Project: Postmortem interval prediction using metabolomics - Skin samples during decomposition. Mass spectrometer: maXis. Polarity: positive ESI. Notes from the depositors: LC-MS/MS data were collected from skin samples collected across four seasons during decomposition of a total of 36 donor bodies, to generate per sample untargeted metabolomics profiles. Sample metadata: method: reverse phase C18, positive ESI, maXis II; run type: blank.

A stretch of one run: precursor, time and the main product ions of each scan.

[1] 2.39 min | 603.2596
-----
160.991, int 8.5
178.996, int 7.9
233.072, int 9.2
261.108, int 41.8
301.069, int 8.3
333.147, int 11.1
339.103, int 10.2
365.077, int 14.7
365.137, int 100.0
366.132, int 41.1
380.966, int 10.9
389.023, int 9.6
395.035, int 10.5
531.367, int 7.6
-----

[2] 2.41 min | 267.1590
-----
93.060, int 83.7
105.027, int 59.3
123.105, int 74.4
163.147, int 59.3
192.066, int 41.9
214.997, int 37.2
215.054, int 47.7
215.149, int 55.8
246.043, int 100.0
247.075, int 47.7
249.120, int 66.3
263.058, int 89.6
265.128, int 62.8
265.226, int 78.0
-----

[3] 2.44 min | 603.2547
-----
137.091, int 11.7
233.079, int 9.4
261.066, int 11.7
261.107, int 68.5
289.109, int 8.2
291.179, int 11.1
307.948, int 9.3
326.197, int 8.8
337.085, int 16.9
338.110, int 13.5
357.209, int 8.4
365.136, int 100.0
366.149, int 24.0
367.145, int 10.6
-----

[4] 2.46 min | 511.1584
-----
233.011, int 4.0
233.078, int 100.0
234.079, int 4.1
248.064, int 3.2
301.012, int 7.8
301.073, int 29.1
302.068, int 4.4
302.093, int 2.8
303.084, int 4.4
319.084, int 2.9
337.104, int 15.9
338.110, int 3.7
339.083, int 3.3
509.007, int 3.4
-----

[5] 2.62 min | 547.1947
-----
233.079, int 11.9
234.090, int 1.2
337.000, int 2.1
337.104, int 100.0
338.105, int 15.3
339.103, int 1.1
-----

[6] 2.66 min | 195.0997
-----
97.986, int 12.6
167.108, int 18.6
170.961, int 13.8
177.054, int 21.1
177.092, int 7.9
195.096, int 100.0
-----

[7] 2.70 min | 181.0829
-----
92.050, int 24.0
97.060, int 24.7
99.042, int 19.0
105.015, int 14.7
105.034, int 18.6
113.967, int 17.6
135.099, int 18.3
137.095, int 7.9
159.972, int 12.5
163.075, int 13.6
165.089, int 13.6
177.975, int 21.5
181.083, int 100.0
-----

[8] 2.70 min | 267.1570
-----
95.083, int 47.7
107.088, int 47.7
143.095, int 33.3
148.880, int 45.4
154.068, int 52.3
165.090, int 41.6
167.088, int 43.9
183.178, int 40.1
187.080, int 45.4
189.164, int 33.3
191.074, int 43.2
215.012, int 100.0
249.102, int 78.0
249.134, int 44.7
-----

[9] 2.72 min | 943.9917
-----
337.122, int 6.6
404.882, int 4.7
431.696, int 4.4
442.498, int 5.8
549.173, int 4.5
605.215, int 5.5
606.104, int 5.1
661.356, int 5.8
663.529, int 4.4
690.176, int 5.1
705.181, int 4.9
775.048, int 4.4
940.981, int 4.8
943.993, int 100.0
-----

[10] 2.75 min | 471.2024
-----
130.095, int 6.6
227.046, int 7.0
232.826, int 7.4
233.079, int 72.3
234.076, int 7.0
261.034, int 5.8
261.065, int 10.7
261.107, int 100.0
262.113, int 14.6
263.080, int 7.9
303.171, int 6.7
315.035, int 5.6
319.174, int 6.2
469.099, int 6.2
-----

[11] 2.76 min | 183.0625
-----
113.962, int 3.5
147.957, int 2.1
149.127, int 2.6
159.935, int 1.4
159.972, int 5.9
165.031, int 2.6
165.095, int 5.6
177.051, int 1.2
177.971, int 3.7
183.062, int 100.0
-----

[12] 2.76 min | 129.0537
-----
101.061, int 100.0
102.062, int 10.2
129.057, int 71.8
-----

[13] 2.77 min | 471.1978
-----
105.023, int 5.7
149.064, int 6.3
164.078, int 5.9
233.075, int 41.3
234.086, int 5.1
241.079, int 8.4
259.101, int 6.4
261.108, int 100.0
262.032, int 6.3
262.110, int 18.3
263.106, int 6.2
269.131, int 5.2
303.187, int 7.8
337.111, int 4.7
-----

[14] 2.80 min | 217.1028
-----
95.087, int 51.9
105.035, int 59.3
111.079, int 55.6
128.141, int 53.7
155.110, int 52.8
179.001, int 42.6
197.014, int 100.0
199.093, int 59.3
215.025, int 67.6
-----

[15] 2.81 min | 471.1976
-----
91.046, int 8.5
233.033, int 7.9
233.073, int 52.2
243.098, int 6.0
261.034, int 6.3
261.112, int 100.0
262.112, int 36.7
262.766, int 6.0
282.019, int 9.2
295.023, int 10.6
337.101, int 8.0
350.678, int 9.7
453.315, int 10.9
453.351, int 8.3
-----

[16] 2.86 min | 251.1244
-----
95.078, int 13.0
146.056, int 16.8
170.047, int 14.6
217.197, int 19.9
233.061, int 21.4
233.149, int 9.9
242.039, int 11.5
247.073, int 22.0
248.088, int 12.1
249.125, int 10.2
251.128, int 100.0
-----

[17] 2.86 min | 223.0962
-----
123.107, int 22.2
135.122, int 28.0
200.001, int 13.0
219.055, int 18.8
223.092, int 100.0
-----

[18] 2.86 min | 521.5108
-----
217.080, int 36.4
233.077, int 28.6
246.937, int 29.6
261.103, int 33.0
321.932, int 28.1
326.198, int 27.7
337.109, int 100.0
365.136, int 37.9
366.131, int 39.8
441.122, int 26.7
453.954, int 68.5
480.517, int 26.2
483.264, int 25.2
490.268, int 26.2
-----

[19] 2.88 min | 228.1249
-----
95.085, int 17.5
105.026, int 14.1
105.039, int 20.6
109.089, int 20.9
123.079, int 19.4
125.092, int 21.9
149.055, int 41.9
163.044, int 20.3
165.061, int 16.9
172.974, int 16.6
174.142, int 13.1
191.113, int 17.5
211.098, int 100.0
225.036, int 24.7
-----

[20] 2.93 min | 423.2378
-----
180.970, int 15.4
185.121, int 13.5
237.009, int 7.9
237.039, int 8.6
255.065, int 9.2
261.001, int 9.4
261.104, int 100.0
261.153, int 10.9
262.091, int 6.7
262.114, int 18.3
262.881, int 7.6
263.052, int 8.8
265.138, int 7.1
331.210, int 6.6
-----

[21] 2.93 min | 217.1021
-----
105.039, int 100.0
189.107, int 83.3
200.128, int 50.0
215.023, int 79.2
-----

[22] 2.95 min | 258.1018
-----
85.055, int 48.9
97.085, int 58.3
105.034, int 100.0
131.080, int 36.7
135.077, int 35.3
160.987, int 36.0
163.076, int 39.6
164.078, int 35.3
175.062, int 80.6
177.136, int 35.3
219.096, int 36.7
230.017, int 37.4
237.098, int 41.0
240.157, int 35.3
-----

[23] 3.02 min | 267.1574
-----
125.063, int 72.5
132.076, int 82.5
143.079, int 60.8
149.061, int 52.2
151.147, int 62.3
191.038, int 49.2
231.095, int 69.5
241.076, int 76.8
249.213, int 30.4
250.147, int 85.5
251.134, int 100.0
251.191, int 47.8
265.138, int 62.3
265.247, int 95.6
-----

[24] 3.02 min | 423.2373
-----
167.075, int 8.4
168.075, int 9.1
180.915, int 8.3
185.117, int 18.0
219.104, int 11.0
261.113, int 100.0
262.114, int 17.6
293.123, int 7.0
305.079, int 7.7
355.150, int 7.0
356.143, int 7.2
367.196, int 9.1
388.162, int 8.9
421.157, int 15.4
-----

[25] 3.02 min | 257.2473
-----
89.059, int 15.7
105.036, int 16.4
111.083, int 16.7
129.087, int 17.9
135.115, int 18.5
143.112, int 22.5
163.076, int 28.4
164.059, int 18.5
200.174, int 16.1
211.086, int 15.7
235.094, int 27.5
239.066, int 16.7
250.204, int 24.4
257.248, int 100.0
-----

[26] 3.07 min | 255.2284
-----
95.090, int 36.4
105.037, int 20.1
135.111, int 28.7
137.014, int 21.1
163.077, int 21.1
167.135, int 34.9
179.139, int 26.3
181.161, int 39.2
219.138, int 23.4
219.202, int 24.9
236.164, int 35.4
237.226, int 100.0
239.127, int 34.4
247.081, int 44.0
-----

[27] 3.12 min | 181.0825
-----
95.079, int 16.4
101.091, int 17.6
105.026, int 17.2
107.071, int 33.2
141.030, int 22.5
151.965, int 18.4
156.965, int 27.1
159.975, int 48.4
163.077, int 18.4
163.135, int 52.1
177.985, int 22.5
181.084, int 100.0
-----

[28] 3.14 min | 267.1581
-----
113.095, int 98.5
165.007, int 81.3
195.139, int 100.0
209.118, int 53.1
223.178, int 62.5
236.072, int 71.9
239.145, int 65.7
240.257, int 29.7
246.047, int 46.9
247.087, int 59.4
248.244, int 40.6
249.101, int 17.2
249.147, int 73.4
265.242, int 96.9
-----

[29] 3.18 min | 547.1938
-----
233.079, int 13.6
234.076, int 2.5
337.102, int 100.0
338.106, int 23.2
339.047, int 1.3
339.113, int 1.4
340.104, int 1.0
-----

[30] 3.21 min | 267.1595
-----
134.022, int 8.9
141.093, int 12.9
149.098, int 10.1
185.119, int 12.9
190.094, int 7.0
190.144, int 9.9
191.997, int 9.1
207.127, int 7.4
209.103, int 8.0
246.040, int 7.4
248.232, int 11.0
251.202, int 8.2
265.260, int 11.6
267.156, int 100.0
-----

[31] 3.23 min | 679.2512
-----
243.089, int 1.4
337.103, int 59.3
338.062, int 2.2
338.106, int 11.4
339.076, int 1.2
339.103, int 1.9
365.033, int 3.1
365.136, int 100.0
366.055, int 1.5
366.135, int 22.1
367.139, int 3.6
-----

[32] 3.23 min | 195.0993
-----
116.972, int 10.4
169.060, int 16.8
177.092, int 14.7
178.097, int 7.5
182.920, int 17.1
195.099, int 100.0
-----

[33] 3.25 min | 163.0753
-----
89.059, int 31.6
91.058, int 19.2
101.098, int 21.5
105.033, int 100.0
107.072, int 94.4
-----

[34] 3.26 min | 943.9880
-----
339.225, int 9.7
352.760, int 7.3
365.142, int 6.7
375.971, int 10.3
421.046, int 6.8
421.131, int 7.2
525.244, int 7.2
536.003, int 12.0
591.135, int 8.0
629.150, int 8.2
643.024, int 6.2
672.305, int 7.3
923.934, int 6.0
943.980, int 100.0
-----

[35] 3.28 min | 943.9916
-----
223.072, int 3.9
299.030, int 9.5
337.109, int 7.2
365.123, int 9.3
409.097, int 14.2
552.075, int 13.4
561.273, int 11.3
605.901, int 16.7
663.342, int 10.3
664.363, int 6.4
681.982, int 9.3
770.844, int 9.8
811.034, int 5.9
943.996, int 100.0
-----

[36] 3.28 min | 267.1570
-----
95.087, int 11.2
111.047, int 13.8
163.018, int 16.0
163.145, int 11.7
177.159, int 9.2
193.197, int 12.9
216.040, int 10.2
221.030, int 10.2
231.084, int 8.5
238.975, int 11.5
245.037, int 9.2
251.226, int 10.6
263.050, int 9.8
267.155, int 100.0
-----

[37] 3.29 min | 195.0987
-----
105.028, int 4.5
112.987, int 8.0
153.141, int 8.3
177.089, int 5.4
179.029, int 8.8
195.097, int 100.0
-----

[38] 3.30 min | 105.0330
-----
104.998, int 12.7
105.035, int 100.0
105.105, int 9.4
-----

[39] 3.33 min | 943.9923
-----
194.132, int 90.6
329.966, int 73.6
399.087, int 60.4
454.106, int 67.9
482.976, int 52.8
491.019, int 67.9
586.988, int 83.0
617.088, int 100.0
647.252, int 83.0
680.083, int 64.1
735.071, int 79.3
784.075, int 54.7
891.576, int 83.0
942.126, int 62.3
-----

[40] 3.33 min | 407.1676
-----
149.060, int 16.8
165.082, int 7.6
195.099, int 11.7
204.058, int 10.5
215.027, int 8.3
233.027, int 23.8
233.077, int 100.0
234.089, int 14.1
247.085, int 7.9
301.092, int 8.7
337.048, int 7.6
339.187, int 7.8
339.224, int 18.2
364.257, int 9.2
-----

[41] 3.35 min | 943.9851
-----
95.003, int 87.5
414.886, int 85.4
470.913, int 100.0
521.237, int 95.9
545.937, int 83.3
564.003, int 97.9
566.849, int 85.4
599.210, int 91.7
609.255, int 89.6
631.196, int 97.9
632.269, int 89.6
634.283, int 85.4
663.347, int 79.2
827.874, int 100.0
-----

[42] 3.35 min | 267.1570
-----
95.088, int 7.8
171.068, int 10.2
193.022, int 10.0
213.117, int 11.7
215.009, int 10.4
225.150, int 11.3
244.960, int 11.3
246.052, int 11.1
248.243, int 10.7
249.158, int 16.5
267.154, int 100.0
-----

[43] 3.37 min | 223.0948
-----
105.033, int 8.2
137.078, int 8.8
139.966, int 7.8
149.058, int 3.1
159.043, int 7.0
181.127, int 9.1
183.089, int 9.4
200.976, int 7.9
201.040, int 4.8
205.131, int 6.8
223.093, int 100.0
-----

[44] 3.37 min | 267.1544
-----
97.099, int 16.9
160.996, int 18.4
197.014, int 16.5
209.045, int 22.2
215.020, int 18.8
229.078, int 14.6
231.094, int 23.8
231.144, int 12.6
245.038, int 39.8
249.158, int 14.9
251.169, int 21.5
252.081, int 19.2
265.274, int 19.2
267.157, int 100.0
-----

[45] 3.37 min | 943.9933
-----
327.074, int 71.4
417.118, int 67.9
462.951, int 39.3
467.080, int 41.1
504.970, int 89.3
543.091, int 53.6
561.299, int 96.4
571.090, int 64.3
638.942, int 60.7
657.957, int 91.1
664.364, int 100.0
879.209, int 92.8
892.216, int 62.5
902.956, int 48.2
-----

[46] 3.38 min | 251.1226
-----
163.109, int 11.5
217.183, int 6.4
229.067, int 12.8
247.042, int 8.9
247.073, int 12.2
251.126, int 100.0
-----

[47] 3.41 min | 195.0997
-----
93.132, int 1.8
105.035, int 7.7
159.079, int 4.0
165.122, int 9.5
190.957, int 1.5
195.099, int 100.0
-----

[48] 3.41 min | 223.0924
-----
107.078, int 12.0
198.955, int 10.8
202.157, int 6.9
223.093, int 100.0
-----

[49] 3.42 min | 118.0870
-----
117.027, int 5.7
117.090, int 100.0
118.077, int 46.1
118.134, int 4.8
-----

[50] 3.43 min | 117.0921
-----
87.040, int 19.0
117.093, int 100.0
-----

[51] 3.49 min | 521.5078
-----
186.125, int 20.9
197.086, int 25.7
202.904, int 28.5
233.078, int 45.1
241.140, int 20.9
247.928, int 22.9
255.030, int 22.5
274.091, int 29.6
281.107, int 22.9
337.109, int 97.6
338.114, int 20.2
362.186, int 26.5
365.139, int 100.0
459.102, int 21.3
-----

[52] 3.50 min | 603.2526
-----
179.059, int 6.8
180.137, int 7.2
233.083, int 8.1
261.108, int 28.8
262.112, int 12.2
267.044, int 7.3
273.102, int 7.3
337.114, int 10.2
338.107, int 8.1
339.220, int 14.0
365.138, int 100.0
366.128, int 20.7
395.054, int 7.6
443.015, int 7.4
-----

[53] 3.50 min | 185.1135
-----
118.990, int 3.4
124.063, int 4.0
125.091, int 4.8
127.112, int 5.1
134.012, int 3.3
144.145, int 3.3
145.113, int 3.2
148.978, int 3.8
163.115, int 11.7
164.110, int 3.1
167.097, int 3.2
170.049, int 3.6
181.122, int 5.1
185.114, int 100.0
-----

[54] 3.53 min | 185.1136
-----
105.042, int 2.3
120.091, int 2.4
125.095, int 2.8
148.076, int 3.3
148.996, int 3.2
160.968, int 3.0
161.091, int 2.3
163.115, int 11.8
164.109, int 2.6
175.022, int 3.4
180.991, int 2.2
181.128, int 6.7
181.151, int 3.4
185.115, int 100.0
-----

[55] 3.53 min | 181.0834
-----
114.985, int 19.0
121.103, int 21.5
159.970, int 26.0
160.059, int 5.4
181.081, int 100.0
-----

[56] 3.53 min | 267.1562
-----
95.044, int 17.0
95.087, int 22.8
99.036, int 14.8
111.043, int 15.7
136.994, int 3.0
150.140, int 11.0
163.014, int 13.7
215.015, int 11.3
245.037, int 30.5
245.063, int 16.5
248.112, int 3.8
251.236, int 8.0
265.059, int 15.4
267.155, int 100.0
-----

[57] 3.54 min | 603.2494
-----
105.039, int 9.8
197.008, int 10.3
205.043, int 7.8
260.184, int 8.8
260.995, int 8.8
261.115, int 27.5
284.148, int 7.9
337.093, int 21.5
338.118, int 12.4
365.074, int 9.9
365.133, int 100.0
366.056, int 8.4
366.146, int 35.0
367.140, int 8.3
-----

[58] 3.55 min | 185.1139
-----
89.043, int 4.4
125.058, int 3.0
145.101, int 4.5
152.046, int 4.7
162.843, int 3.8
162.928, int 2.5
163.060, int 2.9
163.109, int 18.1
167.108, int 3.2
168.091, int 2.0
181.101, int 3.1
181.124, int 7.0
185.114, int 100.0
-----

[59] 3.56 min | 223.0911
-----
96.065, int 12.0
142.090, int 15.0
144.882, int 6.6
159.965, int 26.9
178.071, int 24.3
205.123, int 12.6
207.088, int 16.3
217.073, int 23.9
223.092, int 100.0
-----

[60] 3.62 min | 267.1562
-----
87.046, int 4.6
106.028, int 6.2
109.065, int 6.3
169.054, int 8.6
183.051, int 10.2
183.103, int 7.0
194.800, int 9.5
215.016, int 6.3
243.060, int 4.3
261.066, int 6.7
263.061, int 5.5
265.065, int 7.6
265.171, int 6.1
267.155, int 100.0
-----

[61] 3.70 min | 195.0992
-----
93.068, int 4.6
168.067, int 13.9
179.125, int 5.9
179.143, int 9.6
195.095, int 100.0
-----

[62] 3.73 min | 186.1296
-----
91.038, int 14.9
115.055, int 15.4
125.043, int 17.8
145.103, int 18.4
146.115, int 13.3
162.983, int 11.2
163.115, int 100.0
164.122, int 27.4
165.115, int 16.5
167.109, int 12.5
169.083, int 17.3
169.142, int 12.0
181.111, int 23.1
186.133, int 74.0
-----

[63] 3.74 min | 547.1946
-----
233.030, int 1.4
233.079, int 15.4
261.118, int 1.3
306.852, int 1.2
336.973, int 1.1
337.105, int 100.0
338.106, int 16.6
339.095, int 1.7
365.138, int 2.2
-----

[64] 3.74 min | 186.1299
-----
99.060, int 13.5
120.028, int 18.0
145.099, int 15.8
162.952, int 6.7
163.115, int 100.0
164.121, int 17.0
167.056, int 11.3
167.109, int 13.8
167.147, int 10.8
181.129, int 20.2
183.124, int 9.4
186.127, int 49.0
-----

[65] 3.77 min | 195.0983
-----
165.087, int 100.0
176.084, int 80.4
177.086, int 64.7
-----

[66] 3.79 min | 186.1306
-----
85.033, int 15.1
123.064, int 32.6
127.088, int 23.7
133.101, int 24.9
139.105, int 14.3
141.086, int 24.9
147.083, int 28.6
163.041, int 23.3
163.118, int 24.9
164.124, int 100.0
169.054, int 25.7
181.131, int 33.5
181.937, int 23.3
186.128, int 70.2
-----

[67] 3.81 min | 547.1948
-----
233.081, int 11.0
234.082, int 1.6
337.104, int 100.0
338.108, int 18.6
339.106, int 3.1
-----

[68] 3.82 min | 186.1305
-----
83.086, int 18.8
97.067, int 17.4
99.029, int 18.5
105.939, int 20.9
121.099, int 14.4
125.067, int 14.7
163.064, int 17.1
163.109, int 36.8
164.095, int 18.8
168.048, int 17.9
168.106, int 17.7
181.096, int 15.0
181.131, int 53.5
186.131, int 100.0
-----

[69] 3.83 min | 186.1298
-----
77.005, int 6.4
93.033, int 4.5
95.036, int 6.0
105.035, int 12.9
113.102, int 4.4
127.098, int 9.7
139.104, int 6.4
145.097, int 10.8
151.075, int 5.4
163.116, int 98.5
164.110, int 14.4
170.054, int 4.5
181.126, int 20.6
186.128, int 100.0
-----

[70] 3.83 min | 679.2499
-----
336.980, int 1.5
337.103, int 56.3
338.103, int 9.3
339.114, int 2.3
365.020, int 1.7
365.135, int 100.0
366.141, int 21.2
367.144, int 5.1
-----

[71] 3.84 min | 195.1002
-----
89.061, int 87.2
97.097, int 100.0
153.069, int 100.0
167.106, int 91.5
189.049, int 27.7
-----

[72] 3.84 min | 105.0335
-----
105.034, int 100.0
105.067, int 20.2
105.336, int 2.1
-----

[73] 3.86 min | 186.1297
-----
103.059, int 5.1
127.078, int 10.6
145.101, int 30.7
162.849, int 14.0
163.047, int 13.3
163.102, int 91.1
163.115, int 100.0
164.118, int 9.6
166.881, int 3.8
181.107, int 18.4
181.128, int 52.2
182.117, int 15.7
183.064, int 3.8
-----

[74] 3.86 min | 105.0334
-----
104.984, int 8.9
105.015, int 13.5
105.035, int 100.0
105.073, int 22.6
-----

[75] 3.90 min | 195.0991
-----
105.019, int 3.4
137.051, int 3.2
177.129, int 4.6
190.983, int 3.0
191.888, int 4.0
195.098, int 100.0
-----

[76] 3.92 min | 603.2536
-----
149.060, int 7.2
229.100, int 7.4
233.083, int 8.2
259.098, int 11.0
261.112, int 22.2
337.071, int 14.2
337.163, int 7.6
339.221, int 8.9
365.069, int 12.4
365.134, int 100.0
366.078, int 8.5
366.140, int 23.2
410.035, int 7.4
432.062, int 8.4
-----

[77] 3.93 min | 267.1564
-----
95.085, int 50.7
139.037, int 84.9
153.128, int 60.2
164.072, int 75.3
181.125, int 65.7
199.035, int 100.0
219.051, int 69.9
225.081, int 50.7
243.102, int 74.0
247.246, int 95.9
249.135, int 75.3
255.080, int 72.6
264.064, int 43.8
265.252, int 69.9
-----

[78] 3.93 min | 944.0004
-----
185.135, int 7.4
224.085, int 7.4
231.090, int 10.2
241.046, int 7.2
337.039, int 8.2
337.110, int 7.0
352.141, int 7.4
365.110, int 8.2
373.086, int 8.0
532.279, int 9.1
565.980, int 9.8
597.237, int 10.2
940.993, int 10.9
943.987, int 100.0
-----

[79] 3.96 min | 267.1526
-----
141.110, int 38.2
154.129, int 50.0
163.065, int 69.6
179.066, int 56.9
187.140, int 44.1
205.200, int 49.0
227.045, int 53.0
237.230, int 44.1
245.024, int 52.0
247.062, int 100.0
248.094, int 68.6
261.025, int 52.0
265.161, int 76.5
265.238, int 49.0
-----

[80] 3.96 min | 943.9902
-----
225.871, int 6.7
303.188, int 6.1
330.032, int 6.1
334.962, int 6.0
356.887, int 8.2
373.017, int 7.1
565.191, int 4.9
624.437, int 6.3
629.093, int 6.1
663.381, int 7.4
689.102, int 5.3
757.073, int 4.7
932.283, int 4.9
943.992, int 100.0
-----

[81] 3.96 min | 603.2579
-----
161.003, int 6.3
223.048, int 8.3
243.066, int 6.6
261.103, int 18.3
262.119, int 10.0
263.119, int 6.2
293.181, int 6.1
311.184, int 9.6
337.111, int 15.0
340.221, int 9.2
357.232, int 6.6
365.136, int 100.0
366.136, int 21.3
409.059, int 7.1
-----

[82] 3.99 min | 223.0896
-----
205.131, int 67.3
221.117, int 100.0
-----

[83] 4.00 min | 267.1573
-----
140.113, int 5.8
171.112, int 11.2
175.069, int 4.9
233.152, int 8.3
241.994, int 6.8
245.041, int 17.5
250.090, int 11.4
250.152, int 8.2
251.206, int 4.6
265.250, int 6.3
267.154, int 100.0
-----

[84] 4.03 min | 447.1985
-----
166.964, int 5.8
195.107, int 4.7
217.040, int 4.4
232.972, int 4.0
233.077, int 100.0
234.072, int 26.2
313.083, int 4.1
315.077, int 3.7
327.126, int 5.2
389.165, int 3.8
409.152, int 9.8
422.282, int 3.7
445.231, int 13.2
447.200, int 4.7
-----

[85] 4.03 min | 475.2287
-----
132.100, int 6.0
149.051, int 7.2
155.065, int 8.7
163.077, int 5.1
191.174, int 5.6
233.060, int 7.0
233.113, int 5.9
261.110, int 100.0
262.114, int 51.1
263.117, int 14.1
265.108, int 5.2
267.143, int 6.1
332.048, int 4.9
473.076, int 6.3
-----

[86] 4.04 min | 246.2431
-----
97.105, int 53.8
105.032, int 64.8
124.089, int 100.0
145.060, int 61.5
169.104, int 51.7
209.159, int 68.1
-----

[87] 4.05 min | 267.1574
-----
116.114, int 12.8
150.129, int 3.5
163.115, int 8.3
183.098, int 7.9
204.112, int 13.0
214.816, int 7.1
215.023, int 9.9
227.189, int 9.9
233.231, int 8.1
234.070, int 4.7
247.087, int 4.9
249.176, int 8.9
265.143, int 7.9
267.155, int 100.0
-----

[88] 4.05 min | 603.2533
-----
179.010, int 3.8
221.010, int 3.0
245.072, int 3.0
261.022, int 3.2
261.110, int 33.0
285.202, int 3.0
337.039, int 3.4
337.071, int 3.7
337.107, int 6.9
338.109, int 3.7
339.233, int 3.6
365.132, int 100.0
366.136, int 14.6
366.381, int 3.3
-----

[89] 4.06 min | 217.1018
-----
105.033, int 100.0
152.117, int 22.2
159.096, int 31.0
197.006, int 21.3
211.211, int 24.5
211.940, int 6.0
215.009, int 22.7
215.031, int 23.6
217.104, int 45.4
-----

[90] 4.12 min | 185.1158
-----
110.100, int 4.3
144.143, int 13.0
157.089, int 12.0
163.096, int 13.0
173.049, int 13.5
185.115, int 100.0
-----

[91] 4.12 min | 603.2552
-----
179.003, int 6.8
243.096, int 3.5
261.112, int 22.6
262.106, int 12.3
337.106, int 13.6
337.203, int 3.7
338.109, int 7.5
365.045, int 4.3
365.136, int 100.0
366.145, int 22.8
368.158, int 3.3
409.058, int 4.1
411.054, int 4.3
481.042, int 3.6
-----
